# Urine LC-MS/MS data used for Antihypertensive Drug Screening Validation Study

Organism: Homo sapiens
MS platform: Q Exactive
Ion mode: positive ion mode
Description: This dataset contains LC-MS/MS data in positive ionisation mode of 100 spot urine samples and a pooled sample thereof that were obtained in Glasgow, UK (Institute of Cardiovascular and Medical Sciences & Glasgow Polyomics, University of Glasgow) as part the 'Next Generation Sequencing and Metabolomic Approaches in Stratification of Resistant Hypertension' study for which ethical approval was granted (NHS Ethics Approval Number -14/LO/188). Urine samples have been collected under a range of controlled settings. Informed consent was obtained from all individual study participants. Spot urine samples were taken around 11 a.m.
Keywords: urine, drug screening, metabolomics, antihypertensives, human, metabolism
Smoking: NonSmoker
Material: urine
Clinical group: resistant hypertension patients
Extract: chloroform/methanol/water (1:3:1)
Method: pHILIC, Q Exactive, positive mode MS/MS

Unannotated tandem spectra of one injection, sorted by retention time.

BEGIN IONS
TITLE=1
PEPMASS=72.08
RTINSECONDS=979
53.039 11
55.055 353
56.050 13
57.057 184
72.081 999
END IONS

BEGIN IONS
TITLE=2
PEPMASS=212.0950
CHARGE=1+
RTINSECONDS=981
53.002 11
58.065 166
59.049 23
70.065 6
72.081 131
88.075 33
90.091 70
123.011 120
168.068 46
212.096 999
END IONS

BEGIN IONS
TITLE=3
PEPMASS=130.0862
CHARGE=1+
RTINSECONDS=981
57.070 91
60.056 43
67.054 36
70.066 55
71.060 40
74.076 42
74.096 70
84.081 999
85.065 48
130.087 263
END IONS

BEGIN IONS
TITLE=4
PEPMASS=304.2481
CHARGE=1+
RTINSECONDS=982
53.003 57
55.055 130
69.070 774
71.049 35
111.116 999
199.168 114
END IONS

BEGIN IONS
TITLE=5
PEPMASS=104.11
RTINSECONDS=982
58.065 436
60.081 295
86.060 32
104.107 999
END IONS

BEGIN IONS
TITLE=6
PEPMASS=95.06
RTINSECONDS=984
53.998 847
54.034 363
68.050 126
95.060 999
END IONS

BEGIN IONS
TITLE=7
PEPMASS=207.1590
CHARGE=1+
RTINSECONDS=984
55.055 186
57.070 389
89.060 999
91.091 54
101.096 176
133.086 92
151.096 73
154.176 50
END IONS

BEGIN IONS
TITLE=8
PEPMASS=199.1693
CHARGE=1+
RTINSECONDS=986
53.002 77
55.054 138
69.070 999
111.117 754
END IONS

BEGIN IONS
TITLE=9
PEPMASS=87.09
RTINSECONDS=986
53.039 112
58.066 71
70.065 999
87.092 170
END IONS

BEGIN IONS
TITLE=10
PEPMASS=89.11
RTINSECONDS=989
55.055 293
57.057 41
72.044 113
72.081 999
END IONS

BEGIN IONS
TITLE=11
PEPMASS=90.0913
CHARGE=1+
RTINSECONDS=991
70.065 111
72.081 999
73.084 34
90.091 422
END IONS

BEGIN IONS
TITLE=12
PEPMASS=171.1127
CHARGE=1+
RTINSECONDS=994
55.054 108
57.057 113
72.045 240
83.085 34
84.081 144
89.071 148
100.112 35
108.081 114
111.091 99
125.108 999
171.113 866
END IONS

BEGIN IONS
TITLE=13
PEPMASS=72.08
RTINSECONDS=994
53.039 12
55.055 380
57.057 202
72.081 999
END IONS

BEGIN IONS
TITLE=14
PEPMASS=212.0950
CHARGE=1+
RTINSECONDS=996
53.002 17
58.065 146
59.049 31
70.065 7
72.081 122
88.076 44
90.091 80
123.011 132
141.021 7
168.068 37
212.096 999
END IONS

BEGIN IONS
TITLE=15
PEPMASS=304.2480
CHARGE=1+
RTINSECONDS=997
53.002 42
55.054 107
69.070 687
111.116 999
199.169 102
END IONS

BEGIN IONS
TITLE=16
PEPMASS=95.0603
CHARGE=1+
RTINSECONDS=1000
53.998 611
54.034 387
68.050 124
79.874 50
95.060 999
END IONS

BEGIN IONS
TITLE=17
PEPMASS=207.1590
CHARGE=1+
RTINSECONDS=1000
55.054 242
57.070 359
89.060 999
101.096 172
133.086 115
151.096 104
181.032 47
END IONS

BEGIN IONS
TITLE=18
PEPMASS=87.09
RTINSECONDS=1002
53.039 127
58.066 64
70.065 999
87.092 150
END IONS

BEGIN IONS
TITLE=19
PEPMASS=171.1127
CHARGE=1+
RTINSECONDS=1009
55.054 100
57.057 120
72.044 274
84.081 42
89.071 149
108.080 137
111.092 92
125.108 999
171.113 864
END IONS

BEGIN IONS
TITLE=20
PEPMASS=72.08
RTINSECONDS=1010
55.055 360
56.050 32
57.057 207
72.081 999
END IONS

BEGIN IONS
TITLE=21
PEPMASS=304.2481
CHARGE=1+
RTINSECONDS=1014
53.002 59
55.054 99
69.070 709
111.116 999
199.168 106
END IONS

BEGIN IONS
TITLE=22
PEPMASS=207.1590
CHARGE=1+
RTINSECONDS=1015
55.054 102
57.070 298
79.026 46
79.871 43
89.060 999
99.090 45
101.096 100
107.070 70
122.008 50
133.086 181
148.089 49
151.096 75
END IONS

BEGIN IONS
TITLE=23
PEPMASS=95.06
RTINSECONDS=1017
53.998 792
54.034 350
68.050 94
95.060 999
END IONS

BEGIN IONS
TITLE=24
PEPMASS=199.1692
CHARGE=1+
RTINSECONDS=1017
53.002 89
55.054 188
69.070 999
83.085 45
111.116 660
END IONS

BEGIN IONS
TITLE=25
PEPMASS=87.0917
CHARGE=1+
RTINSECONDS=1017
53.039 119
58.065 54
70.065 999
87.092 177
END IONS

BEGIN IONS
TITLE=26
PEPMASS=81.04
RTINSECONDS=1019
53.998 102
54.034 999
END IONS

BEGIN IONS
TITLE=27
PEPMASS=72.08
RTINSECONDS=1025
53.039 16
55.055 352
56.050 29
57.057 188
72.081 999
END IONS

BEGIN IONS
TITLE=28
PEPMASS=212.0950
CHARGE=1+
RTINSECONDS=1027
53.002 22
58.065 144
59.050 28
70.065 15
72.081 123
88.076 40
90.091 79
123.011 138
141.021 6
168.068 47
212.096 999
END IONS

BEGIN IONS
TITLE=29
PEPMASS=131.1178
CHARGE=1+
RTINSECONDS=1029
60.045 39
62.929 33
72.045 166
72.081 944
114.091 999
131.117 141
END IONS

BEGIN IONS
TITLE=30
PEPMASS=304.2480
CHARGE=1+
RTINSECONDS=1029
53.003 56
55.055 115
69.070 725
111.116 999
199.168 116
END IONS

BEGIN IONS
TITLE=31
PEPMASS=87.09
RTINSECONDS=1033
53.039 130
58.066 56
70.065 999
87.092 128
END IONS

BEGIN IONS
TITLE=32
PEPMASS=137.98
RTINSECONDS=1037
70.972 90
94.066 230
95.061 90
96.958 390
107.073 999
120.080 711
122.060 264
130.900 103
END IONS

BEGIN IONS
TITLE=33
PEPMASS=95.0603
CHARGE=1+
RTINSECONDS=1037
53.998 623
54.034 318
68.050 70
87.871 51
95.060 999
END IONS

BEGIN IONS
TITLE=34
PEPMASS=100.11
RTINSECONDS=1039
55.055 213
72.080 177
82.065 45
83.086 127
100.112 999
END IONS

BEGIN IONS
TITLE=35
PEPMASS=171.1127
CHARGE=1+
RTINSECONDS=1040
55.054 98
57.057 87
72.045 232
83.085 30
84.080 95
89.071 101
100.113 38
108.080 90
111.091 99
125.108 999
171.113 814
END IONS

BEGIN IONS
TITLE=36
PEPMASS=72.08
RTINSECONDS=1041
55.055 377
56.050 16
57.057 217
72.081 999
END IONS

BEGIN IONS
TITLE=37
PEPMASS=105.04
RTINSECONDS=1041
59.069 259
60.081 690
61.085 999
70.065 369
END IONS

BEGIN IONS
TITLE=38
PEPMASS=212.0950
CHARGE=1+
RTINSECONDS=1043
53.002 17
58.065 145
59.049 20
70.065 8
72.081 120
88.076 34
90.091 77
123.011 129
141.021 15
168.068 44
212.096 999
END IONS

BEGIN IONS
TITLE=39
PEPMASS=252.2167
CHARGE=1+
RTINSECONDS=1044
80.953 58
84.081 999
90.957 62
98.984 446
130.085 363
161.155 63
END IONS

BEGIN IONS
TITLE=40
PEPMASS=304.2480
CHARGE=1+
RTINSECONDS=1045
53.002 47
55.054 111
69.070 675
111.116 999
199.168 125
END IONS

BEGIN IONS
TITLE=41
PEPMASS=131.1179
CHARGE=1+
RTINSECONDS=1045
62.929 148
70.065 48
72.044 150
72.081 920
87.092 56
107.951 156
114.091 999
131.119 139
END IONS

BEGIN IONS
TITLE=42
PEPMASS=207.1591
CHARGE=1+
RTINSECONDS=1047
55.055 119
57.070 332
89.059 999
101.096 108
133.086 90
138.895 44
147.918 46
151.096 60
END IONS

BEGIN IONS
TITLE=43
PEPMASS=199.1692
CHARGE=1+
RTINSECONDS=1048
53.003 57
55.055 139
69.070 999
83.086 43
111.116 665
END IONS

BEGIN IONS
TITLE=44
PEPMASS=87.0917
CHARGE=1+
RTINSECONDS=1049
53.039 134
58.065 72
70.065 999
87.092 136
END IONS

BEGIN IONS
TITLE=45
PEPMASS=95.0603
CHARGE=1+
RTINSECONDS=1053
53.998 695
54.034 200
61.990 48
68.050 79
95.060 999
END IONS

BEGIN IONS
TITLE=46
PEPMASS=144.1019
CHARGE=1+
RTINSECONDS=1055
55.018 18
67.054 18
72.081 52
79.054 137
81.070 379
98.060 20
109.065 168
126.092 151
127.075 32
144.101 999
END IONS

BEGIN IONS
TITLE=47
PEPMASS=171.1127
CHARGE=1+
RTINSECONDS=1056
55.055 119
57.058 75
72.045 263
84.081 46
89.071 129
108.080 100
111.092 94
125.108 999
171.113 743
END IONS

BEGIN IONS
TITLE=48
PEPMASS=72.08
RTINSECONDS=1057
55.055 367
56.050 32
57.058 207
72.081 999
END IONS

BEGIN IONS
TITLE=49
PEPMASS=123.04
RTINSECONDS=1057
80.050 183
100.024 219
108.076 999
118.035 113
END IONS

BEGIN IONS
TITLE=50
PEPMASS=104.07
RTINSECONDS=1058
58.066 410
59.073 47
60.081 999
62.982 37
104.070 37
END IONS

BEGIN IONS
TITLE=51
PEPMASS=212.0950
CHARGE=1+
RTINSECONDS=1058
53.002 15
58.065 144
59.050 27
70.065 7
72.081 116
88.076 40
90.091 85
123.011 117
141.021 14
166.053 6
168.067 30
212.096 999
END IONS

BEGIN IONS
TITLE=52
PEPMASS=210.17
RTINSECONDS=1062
59.049 999
79.038 34
117.090 332
128.953 293
137.979 34
192.997 38
193.143 74
END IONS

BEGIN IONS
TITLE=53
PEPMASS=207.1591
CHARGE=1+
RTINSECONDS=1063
55.055 116
57.070 295
68.918 47
89.060 999
101.095 117
107.071 61
133.086 237
133.102 48
145.122 77
151.098 110
END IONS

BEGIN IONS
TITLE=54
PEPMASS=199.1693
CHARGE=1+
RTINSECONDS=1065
53.003 87
55.055 158
69.070 999
111.116 608
END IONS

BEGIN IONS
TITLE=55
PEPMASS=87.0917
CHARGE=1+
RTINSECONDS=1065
53.039 108
58.065 40
70.065 999
87.092 154
END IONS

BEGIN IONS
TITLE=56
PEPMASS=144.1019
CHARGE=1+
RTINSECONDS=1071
58.066 12
67.054 12
72.081 48
74.096 20
79.054 120
81.070 358
84.081 22
98.060 22
98.096 12
109.065 183
111.116 29
114.066 21
126.092 158
127.075 20
144.101 999
END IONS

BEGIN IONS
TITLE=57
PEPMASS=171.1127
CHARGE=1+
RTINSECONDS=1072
55.055 84
57.057 98
72.044 212
83.086 41
84.081 124
89.071 107
108.080 91
111.092 128
125.108 999
171.113 754
END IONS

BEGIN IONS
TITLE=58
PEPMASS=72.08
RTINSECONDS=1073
53.039 12
55.055 389
56.050 33
57.057 197
72.081 999
END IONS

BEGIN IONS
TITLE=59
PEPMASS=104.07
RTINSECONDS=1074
52.975 45
58.066 714
60.081 999
62.982 82
END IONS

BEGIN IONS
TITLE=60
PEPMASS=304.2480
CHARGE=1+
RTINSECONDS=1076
53.003 59
55.054 127
69.070 726
111.116 999
199.168 122
END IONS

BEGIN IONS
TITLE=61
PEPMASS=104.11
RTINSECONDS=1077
58.066 369
60.081 411
88.886 28
104.107 999
END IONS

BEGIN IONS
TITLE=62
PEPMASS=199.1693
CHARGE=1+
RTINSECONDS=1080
53.002 110
55.054 135
69.070 999
83.085 55
111.117 846
END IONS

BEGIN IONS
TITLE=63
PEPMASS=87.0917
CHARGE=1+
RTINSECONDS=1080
53.039 107
58.066 50
70.065 999
87.092 152
END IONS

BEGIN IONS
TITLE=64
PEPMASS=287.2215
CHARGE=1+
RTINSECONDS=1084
53.003 75
55.054 154
69.070 957
83.085 31
89.060 35
100.075 47
111.116 999
225.220 31
239.844 32
END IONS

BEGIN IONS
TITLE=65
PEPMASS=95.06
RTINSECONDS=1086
53.998 592
54.034 282
66.034 47
68.050 94
95.060 999
END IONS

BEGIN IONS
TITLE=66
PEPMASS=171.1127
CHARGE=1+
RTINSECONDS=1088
55.055 118
57.058 86
72.044 270
84.081 87
89.071 102
108.080 76
111.092 125
125.107 999
171.113 676
END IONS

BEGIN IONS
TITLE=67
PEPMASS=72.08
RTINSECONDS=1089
53.039 13
55.055 371
56.050 29
57.057 192
72.081 999
END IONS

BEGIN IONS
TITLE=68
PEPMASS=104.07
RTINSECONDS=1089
58.066 999
59.999 95
60.081 879
62.982 154
104.070 134
END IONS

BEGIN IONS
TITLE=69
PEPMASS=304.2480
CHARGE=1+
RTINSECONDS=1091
53.002 43
55.054 106
69.070 704
111.116 999
199.168 106
END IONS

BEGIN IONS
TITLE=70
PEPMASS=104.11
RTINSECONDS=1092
58.066 496
60.081 321
62.982 54
86.060 66
104.106 999
END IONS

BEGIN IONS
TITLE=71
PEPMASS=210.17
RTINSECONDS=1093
59.049 999
62.483 35
68.430 35
83.251 36
84.312 40
111.445 41
117.092 248
128.953 334
152.619 43
154.687 45
END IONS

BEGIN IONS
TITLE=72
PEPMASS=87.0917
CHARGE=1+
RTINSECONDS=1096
53.039 110
70.065 999
87.092 156
END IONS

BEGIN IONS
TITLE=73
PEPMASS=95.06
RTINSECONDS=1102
53.998 719
54.034 143
55.999 59
95.060 999
END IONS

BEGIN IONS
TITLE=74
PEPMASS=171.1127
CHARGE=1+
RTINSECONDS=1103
55.054 92
57.057 50
72.045 284
83.086 50
84.081 95
89.071 106
108.080 102
111.092 150
125.108 966
154.087 33
171.113 999
END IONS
